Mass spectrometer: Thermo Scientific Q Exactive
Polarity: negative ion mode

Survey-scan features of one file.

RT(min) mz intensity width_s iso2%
9.39 156.965 4.2e4 17 -
9.41 181.073 3.1e5 11 -
9.41 218.002 2.4e5 10 -
9.41 164.006 2.0e5 6 -
9.41 260.083 1.2e5 38 -
9.41 242.151 1.1e5 10 -
9.41 141.070 8.8e4 76 -
9.41 143.021 5.5e4 98 -
9.41 165.055 5.2e4 27 -
9.41 150.948 4.6e4 18 -
9.43 108.045 3.8e4 51 -
9.46 130.076 3.7e5 4 -
9.46 130.069 2.0e5 7 -
9.46 242.078 1.2e5 6 -
9.46 122.024 5.7e4 18 -
9.46 235.061 5.7e4 28 -
9.46 89.035 4.8e4 21 -
9.46 327.181 4.6e4 6 -
9.46 171.066 4.3e4 27 -
9.46 393.134 4.3e4 10 -
9.48 317.148 2.2e5 11 -
9.48 219.077 1.3e5 15 -
9.48 221.154 1.2e5 18 -
9.48 295.166 1.1e5 13 -
9.48 162.056 7.5e4 46 -
9.48 218.140 6.5e4 13 -
9.48 311.043 6.2e4 12 -
9.50 194.045 3.2e5 10 -
9.50 227.074 1.3e5 10 -
9.50 175.001 8.6e4 17 -
9.50 393.086 8.2e4 10 -
9.50 180.037 7.7e4 7 -
9.50 441.152 6.1e4 20 -
9.50 197.087 5.8e4 14 -
9.50 356.138 5.7e4 17 -
9.50 385.072 4.8e4 17 -
9.53 170.079 2.8e5 17 -
9.53 169.833 2.3e5 11 -
9.53 199.170 2.3e5 271 -
9.53 382.117 1.6e5 7 -
